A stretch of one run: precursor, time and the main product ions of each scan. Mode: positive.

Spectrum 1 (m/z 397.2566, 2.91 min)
215.222=9
215.178=100
212.856=14
134.032=2
133.983=62
130.127=6
130.109=7
130.085=78
128.069=22
107.088=18
100.073=61
70.098=2
70.066=77

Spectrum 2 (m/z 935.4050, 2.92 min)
935.401=15
657.366=2
529.356=3
529.241=100
529.204=4
429.152=15
427.170=3
367.152=12
341.202=3
339.157=18
279.134=3
267.101=4

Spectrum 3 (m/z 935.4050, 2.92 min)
639.239=6
529.238=36
429.152=21
427.175=4
367.151=20
341.205=10
341.177=4
339.156=100
279.137=5
267.098=8
249.088=12
179.080=8
123.041=30
83.009=4

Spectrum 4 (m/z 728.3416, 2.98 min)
728.340=77
684.350=5
386.165=7
385.263=3
385.163=85
384.177=33
367.173=3
366.261=3
366.167=100
341.172=13

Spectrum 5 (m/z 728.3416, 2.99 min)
728.338=70
684.348=3
386.165=4
385.162=76
384.177=35
367.167=4
366.262=2
366.168=100
341.172=9

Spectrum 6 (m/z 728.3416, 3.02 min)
385.164=34
384.178=27
367.171=3
366.168=96
342.174=5
341.262=3
341.172=100
323.161=4
297.183=4
284.165=2
267.136=5
239.144=6
231.102=2
145.100=2

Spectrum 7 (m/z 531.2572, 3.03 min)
369.164=5
341.173=12
281.151=6
267.100=8
250.092=6
249.170=3
249.088=94
239.104=5
179.083=42
157.101=36
142.077=4
125.057=100
111.005=10
83.010=29

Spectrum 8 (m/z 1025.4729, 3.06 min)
1025.473=12
531.255=17
531.213=3
530.207=3
529.205=3
518.209=4
517.320=3
517.290=3
517.205=100

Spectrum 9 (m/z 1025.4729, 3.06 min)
518.215=5
517.205=83
429.150=8
417.153=30
341.172=8
291.123=39
249.090=4
227.087=8
199.094=4
183.090=4
181.084=100
179.080=8
125.058=6
83.048=28

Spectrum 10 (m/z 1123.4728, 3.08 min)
629.256=31
569.234=9
518.206=6
517.205=100
469.182=8
417.152=33
369.130=3
293.114=4
291.123=31
227.089=3
181.151=3
181.084=89
159.101=5
83.049=32

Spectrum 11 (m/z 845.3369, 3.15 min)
845.335=32
801.345=6
444.170=4
443.167=100
399.177=26
381.167=17

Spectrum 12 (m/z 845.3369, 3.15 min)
443.168=15
400.181=4
399.178=100
381.166=12
339.157=4
321.146=3

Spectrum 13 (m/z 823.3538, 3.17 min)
823.354=100
529.205=94
403.175=58
375.180=89
371.149=46
343.154=29
325.143=6
315.160=27
311.128=18
299.162=6
297.149=18
285.149=63
283.131=6
257.153=10

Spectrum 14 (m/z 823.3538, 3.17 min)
529.205=82
403.175=14
375.180=100
371.149=61
343.154=53
315.159=48
311.127=63
297.148=38
285.149=96
283.132=25
269.154=15
267.137=12
265.122=15
257.153=30

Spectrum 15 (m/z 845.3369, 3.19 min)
845.336=37
801.344=4
444.171=4
443.168=100
399.178=28
381.167=17

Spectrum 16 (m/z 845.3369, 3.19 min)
443.167=14
400.181=4
399.178=100
381.166=11
339.156=3
295.166=3

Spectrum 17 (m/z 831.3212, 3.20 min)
831.320=61
787.329=6
444.171=3
443.167=51
430.156=3
429.152=100
399.178=16
385.162=24
381.167=19
367.151=5

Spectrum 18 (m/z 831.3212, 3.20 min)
443.167=9
429.152=17
400.181=2
399.177=67
386.165=4
385.162=100
381.167=9
367.151=7
341.171=2
339.156=3
321.145=2

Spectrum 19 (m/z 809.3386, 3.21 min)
357.133=15
343.154=13
329.139=16
311.128=26
297.148=13
285.148=40
283.133=100
269.117=46
265.122=15
255.138=18
241.122=19
237.127=21
223.112=13
197.133=16

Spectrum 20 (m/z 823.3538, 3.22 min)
529.204=19
375.180=100
371.148=89
343.154=55
315.159=41
311.128=73
297.148=27
285.148=75
283.132=19
267.138=14
265.123=22
257.153=45
239.142=15
237.127=17

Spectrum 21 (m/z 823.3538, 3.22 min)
343.155=27
311.128=100
297.148=70
285.148=89
283.133=99
271.131=25
269.151=43
269.117=60
265.121=47
257.154=47
253.124=25
239.143=35
237.127=89
193.083=22

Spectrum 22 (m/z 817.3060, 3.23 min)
817.304=52
773.314=4
430.155=3
429.152=100
385.162=29
367.151=10

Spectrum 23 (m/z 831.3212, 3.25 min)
443.168=10
429.152=18
399.178=67
386.166=5
385.162=100
381.167=10
367.151=4
341.173=3
339.155=5

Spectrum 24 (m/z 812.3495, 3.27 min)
389.160=20
361.166=11
358.137=7
357.133=100
343.154=5
329.138=21
317.173=4
315.159=19
311.126=14
301.143=19
285.148=20
283.133=59
269.116=7
241.121=4

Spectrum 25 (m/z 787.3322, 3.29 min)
787.329=47
743.338=3
444.170=2
443.167=59
399.178=21
386.164=3
385.162=100
381.167=13
341.172=15

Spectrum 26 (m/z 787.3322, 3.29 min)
443.167=12
400.180=4
399.178=100
385.162=22
381.167=11
342.175=3
341.172=81
339.156=5
321.146=2
297.182=5
295.167=2

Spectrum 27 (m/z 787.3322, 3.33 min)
443.168=10
400.182=3
399.178=100
385.162=16
381.167=11
355.187=3
342.176=3
341.172=84
339.157=5
321.145=4
297.182=5
295.166=2
192.077=4
83.048=4

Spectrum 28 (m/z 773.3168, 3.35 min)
773.315=100
729.324=2
429.152=12
386.166=1
385.162=18
367.151=1
341.172=2

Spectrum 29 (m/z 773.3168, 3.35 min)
429.152=10
386.166=4
385.163=100
367.152=6
342.175=2
341.173=55
297.182=4

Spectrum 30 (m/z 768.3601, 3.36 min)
389.159=11
361.164=6
357.132=59
345.170=36
317.175=26
313.143=12
311.127=10
301.144=9
299.163=8
285.147=14
283.133=32
271.169=100
239.143=10
211.148=9

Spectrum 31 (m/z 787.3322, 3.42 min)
787.329=67
743.338=4
443.167=35
399.177=16
386.165=3
385.162=100
381.167=10
341.172=13

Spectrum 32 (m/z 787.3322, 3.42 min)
443.167=10
400.181=3
399.177=87
385.162=37
381.166=10
342.175=4
341.172=100
339.156=3
321.145=2
297.182=5
295.166=3

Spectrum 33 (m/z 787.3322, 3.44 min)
787.329=68
743.340=4
443.168=35
399.178=16
386.165=3
385.162=100
381.167=10
341.172=13

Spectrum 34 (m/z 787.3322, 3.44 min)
443.167=11
400.180=4
399.178=93
385.162=42
381.167=9
342.176=4
341.172=100
339.157=3
321.146=3
297.183=5
295.166=3

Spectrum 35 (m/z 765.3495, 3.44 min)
375.180=32
371.149=29
343.154=16
315.159=14
313.144=66
311.127=19
299.165=16
285.148=39
283.133=13
271.169=100
267.137=12
257.153=11
239.143=20
211.147=10

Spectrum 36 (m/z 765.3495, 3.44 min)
313.143=64
297.149=25
285.148=100
283.133=42
271.169=95
271.133=48
269.117=21
257.153=21
253.122=19
239.143=97
237.127=20
225.127=34
211.148=90
197.132=51

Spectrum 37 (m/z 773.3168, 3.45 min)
773.314=80
729.324=5
429.152=54
386.165=3
385.162=100
367.151=6
341.172=12

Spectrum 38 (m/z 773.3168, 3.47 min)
773.315=87
729.325=5
430.155=3
429.152=50
386.166=4
385.163=100
367.152=7
341.173=12

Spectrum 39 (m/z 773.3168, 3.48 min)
429.153=11
386.166=5
385.163=100
367.152=7
342.176=2
341.173=71
297.182=3

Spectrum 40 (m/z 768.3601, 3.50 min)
768.359=15
752.335=5
751.333=100
389.160=25
361.165=6
357.133=25
345.169=25
329.139=5
317.175=8
315.159=6
313.144=23
301.144=7
283.133=11
271.169=29

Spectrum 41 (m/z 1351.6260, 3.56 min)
730.328=4
729.326=80
685.336=4
386.167=3
385.163=100
341.172=17

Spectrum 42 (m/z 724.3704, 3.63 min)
317.175=9
313.143=30
285.148=19
271.169=95
271.132=13
267.138=11
257.153=7
243.137=9
239.143=55
213.163=8
211.148=100
197.132=47
183.116=6
60.044=10

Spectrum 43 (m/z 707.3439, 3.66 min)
345.168=17
327.160=5
317.175=17
313.144=52
299.163=8
285.148=11
273.184=4
272.170=6
271.170=100
267.139=10
239.144=14
225.127=6
211.148=12
197.132=4

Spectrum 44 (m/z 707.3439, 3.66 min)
365.228=6
313.143=25
285.149=41
271.169=84
271.131=24
267.138=9
257.154=9
239.143=98
225.127=14
211.148=100
197.132=23
173.096=5
171.079=3
155.085=5

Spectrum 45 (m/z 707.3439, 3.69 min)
365.229=17
327.158=7
313.144=46
285.148=50
271.169=100
271.132=35
267.138=16
257.153=6
239.143=86
225.127=14
221.132=5
211.148=93
197.132=32
169.101=7

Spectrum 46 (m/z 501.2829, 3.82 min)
501.282=50
401.159=4
358.171=4
357.260=2
357.167=100
291.122=3
269.114=23
252.107=3
251.104=77

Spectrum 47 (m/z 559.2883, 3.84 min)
559.287=20
415.171=5
355.151=16
328.158=4
327.248=2
327.157=100
267.135=11
267.098=10
249.088=41
239.105=5
179.083=23
157.101=4
111.041=35
83.010=9

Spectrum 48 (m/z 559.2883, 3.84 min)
249.088=12
245.115=5
201.055=3
157.100=100
153.068=3
142.078=17
141.068=7
129.068=7
125.001=3
111.042=4
111.004=4
83.010=19
73.047=4
67.054=4

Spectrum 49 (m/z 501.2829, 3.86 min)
501.283=51
401.154=3
379.173=3
358.169=5
357.236=4
357.168=100
291.120=14
279.111=5
269.114=23
252.112=4
251.104=86
207.112=3
195.081=4
83.050=10

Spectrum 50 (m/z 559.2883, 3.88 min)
559.286=20
415.172=7
355.151=14
327.156=100
268.136=3
267.134=13
267.098=16
249.088=38
179.082=29
157.101=3
111.041=41
83.009=9

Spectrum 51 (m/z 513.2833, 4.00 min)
513.282=62
477.291=3
413.156=11
370.168=8
369.263=2
369.166=100
307.243=2
291.122=11
269.115=21
252.108=7
251.103=53
237.845=2
83.085=3
83.049=6

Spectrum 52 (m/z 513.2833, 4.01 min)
513.281=72
413.157=3
370.172=3
369.259=2
369.167=100
341.304=2
291.122=3
269.114=12
251.163=3
251.104=84
83.048=5

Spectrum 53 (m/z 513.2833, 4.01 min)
414.157=4
413.157=9
370.171=2
369.167=38
291.122=8
269.114=37
251.163=3
251.104=100
229.123=3
183.116=8
173.019=2
124.999=2
123.041=2
83.048=16

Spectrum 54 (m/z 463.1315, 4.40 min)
445.119=5
429.090=6
371.102=31
355.070=33
341.018=5
297.083=54
282.053=3
281.052=63
266.998=2
223.064=100
207.032=6
167.056=4
149.045=23
73.047=3

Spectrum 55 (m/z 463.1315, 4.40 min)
355.071=22
341.018=6
297.082=5
282.052=3
281.052=100
266.999=10
224.065=3
223.137=2
223.064=65
207.032=27
149.045=15
73.047=14

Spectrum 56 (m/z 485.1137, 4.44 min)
485.111=7
423.826=6
423.786=24
285.062=7
283.042=39
270.990=67
210.031=36
209.107=5
209.033=96
178.003=7
150.884=13
109.098=18
81.032=77
57.069=100

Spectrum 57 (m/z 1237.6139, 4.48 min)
1237.613=28
687.336=23
574.271=5
573.268=100

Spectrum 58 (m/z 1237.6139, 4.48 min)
687.336=35
627.313=5
587.284=2
574.269=6
573.384=3
573.268=100
527.259=3
473.215=22
291.122=17
283.152=3
237.146=46
83.049=11

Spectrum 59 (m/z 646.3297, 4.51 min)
646.327=55
586.306=100
546.276=13
498.253=15
486.254=61
485.250=24
468.243=26
442.191=14
398.200=12
342.139=64
341.135=32
254.088=19
253.082=24
171.080=17

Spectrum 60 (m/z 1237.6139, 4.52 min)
703.640=3
687.332=35
627.309=3
587.279=7
573.265=100
473.215=18
355.149=5
293.112=3
291.123=28
283.151=4
253.079=5
237.145=50
223.055=4
55.054=3

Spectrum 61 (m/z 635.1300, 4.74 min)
635.130=100
546.354=18
543.100=11
373.204=8
358.065=8
301.177=6
257.042=7
227.140=8
211.131=4
191.069=6
184.071=4
153.088=13
116.071=17
67.052=4

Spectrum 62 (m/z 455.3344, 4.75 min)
425.999=39
358.660=7
156.089=88
156.002=95
149.950=32
132.992=3
132.953=51
125.017=13
124.933=33
107.123=6
107.084=73
101.084=17
98.983=77
57.070=100

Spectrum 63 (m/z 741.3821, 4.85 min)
588.229=9
572.258=9
473.285=100
429.298=3
399.140=6
347.218=29
325.237=24
303.191=4
257.078=6
249.036=9
248.029=29
223.205=4
204.038=25
71.085=3

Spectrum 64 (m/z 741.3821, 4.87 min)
683.342=5
572.259=20
513.245=4
474.289=7
473.287=100
459.272=4
417.152=6
399.140=6
359.109=5
347.219=35
325.236=27
249.037=6
248.029=45
204.038=9

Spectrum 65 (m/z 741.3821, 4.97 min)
741.383=100
723.372=2
710.359=2
709.356=32
708.350=1
679.385=1
573.261=3
572.261=11
571.250=5
473.287=2
417.153=2
399.142=1
385.126=1
347.218=1

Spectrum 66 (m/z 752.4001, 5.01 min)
752.400=100
749.796=1
716.521=1
695.023=1
693.366=1
684.455=2
684.356=1
649.531=1
603.487=1
590.489=1
584.421=2
428.169=3
334.246=1
213.112=3

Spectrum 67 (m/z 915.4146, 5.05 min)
603.329=2
527.263=10
484.270=3
483.353=2
483.272=80
465.260=14
429.151=34
386.170=3
385.421=2
385.234=3
385.162=100
367.149=10
341.172=3
339.156=7

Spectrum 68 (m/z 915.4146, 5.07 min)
915.413=78
871.423=8
798.394=4
775.443=8
527.261=59
526.663=4
483.271=34
466.262=4
465.261=28
430.147=5
429.151=100
386.163=4
385.161=18
366.247=7

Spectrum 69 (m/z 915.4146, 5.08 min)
641.330=3
527.257=15
521.286=4
484.264=4
483.272=79
465.260=36
429.152=36
385.161=100
367.152=9
360.152=4
341.172=5
339.154=4
311.203=4
307.119=5

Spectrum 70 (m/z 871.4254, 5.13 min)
871.424=54
827.437=4
527.261=36
483.270=20
465.260=30
386.165=3
385.256=3
385.162=100
341.171=10

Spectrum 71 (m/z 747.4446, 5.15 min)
747.451=5
389.179=3
388.176=29
361.184=6
360.181=100
356.148=3
328.156=15
325.237=28
315.158=13
300.159=26
296.127=4
283.133=49
153.126=3
135.120=3

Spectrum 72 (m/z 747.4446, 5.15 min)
328.154=13
325.236=21
311.130=7
300.160=55
284.135=7
283.133=100
268.133=7
255.139=8
251.106=8
241.122=26
241.083=8
223.112=7
197.133=15
181.101=7

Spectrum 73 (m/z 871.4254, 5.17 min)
871.423=100
866.896=1
853.258=1
827.438=2
806.482=1
754.417=1
527.259=6
483.272=3
465.262=7
386.253=1
385.162=16
341.174=2
295.165=1
142.098=2

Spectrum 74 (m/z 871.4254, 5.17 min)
871.427=70
854.480=2
839.450=3
827.438=6
527.262=43
484.275=6
483.272=31
465.262=43
459.920=4
387.014=2
385.161=100
341.172=15
306.278=3
295.162=5

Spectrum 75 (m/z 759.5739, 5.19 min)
409.290=2
185.076=19
184.122=3
184.072=100
124.997=2
86.095=14

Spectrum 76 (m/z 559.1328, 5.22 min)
559.127=100
323.163=10
311.293=10
284.049=33
250.095=17
235.126=5
233.107=13
186.218=6
131.102=4
128.974=4
83.047=11
76.997=4
71.087=10
68.993=31

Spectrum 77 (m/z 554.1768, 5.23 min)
371.101=39
356.071=5
355.070=100
341.017=3
297.082=6
281.051=20
266.999=14
223.063=49
207.030=3
73.046=10

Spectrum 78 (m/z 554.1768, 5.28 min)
429.089=2
371.101=37
356.070=6
355.070=100
341.018=3
297.082=6
281.051=23
266.999=11
223.063=40
207.032=4
73.046=8

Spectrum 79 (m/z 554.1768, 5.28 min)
355.070=11
341.018=3
281.051=83
267.999=4
266.999=76
265.021=10
250.968=3
223.064=36
207.104=3
207.032=88
147.065=6
73.088=3
73.047=100
45.015=3

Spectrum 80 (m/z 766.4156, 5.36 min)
766.415=100
723.758=2
704.381=4
596.002=3
445.322=2
443.165=11
442.183=5
428.169=3
417.033=3
381.160=2
368.153=5
286.155=3
177.088=1
88.076=4

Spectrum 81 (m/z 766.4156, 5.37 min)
766.414=31
731.992=7
561.487=7
443.169=84
442.185=100
428.168=10
397.159=6
381.169=38
365.228=21
321.146=9
269.210=6
157.101=7
137.093=5
109.099=5

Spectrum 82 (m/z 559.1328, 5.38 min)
559.133=100
555.908=29
555.749=8
475.110=11
378.186=33
344.703=13
278.139=29
245.929=42
212.033=47
209.033=36
177.174=26
73.047=29

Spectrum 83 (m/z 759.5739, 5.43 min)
759.572=94
717.964=2
504.104=3
185.076=21
184.143=2
184.122=3
184.073=100

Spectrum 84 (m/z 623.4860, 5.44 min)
623.487=100
619.587=1
605.289=1
577.307=1
545.261=1
519.362=1
503.248=1
453.296=1
335.179=1
257.188=2
227.125=2
102.089=2

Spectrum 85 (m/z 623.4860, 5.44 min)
623.484=65
605.280=19
573.247=14
549.286=10
545.255=100
535.271=21
515.241=9
503.241=43
499.212=21
485.234=12
315.228=9
183.062=10
124.998=9
69.069=11

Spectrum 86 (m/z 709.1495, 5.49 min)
709.148=100
385.183=9
384.180=26

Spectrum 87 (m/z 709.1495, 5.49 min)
709.148=100
385.183=23
384.179=69

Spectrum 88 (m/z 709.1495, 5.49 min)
709.148=6
385.182=61
384.179=100

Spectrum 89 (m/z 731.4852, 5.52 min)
731.481=16
345.190=3
344.279=2
344.185=100
325.238=7
312.158=11
299.165=3
284.165=2
270.152=2
239.144=5
46.065=2

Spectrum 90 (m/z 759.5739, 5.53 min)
759.573=79
185.076=19
184.142=3
184.073=100
86.096=2
60.043=3

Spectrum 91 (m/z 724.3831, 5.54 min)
724.384=100
720.440=7
720.404=8
642.923=12
439.225=15
401.231=12
401.161=26
400.151=98
387.190=10
279.195=18
217.157=19
214.095=12
164.152=19
119.085=12

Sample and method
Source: Thapsia garganica
Preparation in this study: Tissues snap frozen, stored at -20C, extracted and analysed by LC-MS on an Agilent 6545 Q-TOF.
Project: Thapsia Chemical Defense
Repository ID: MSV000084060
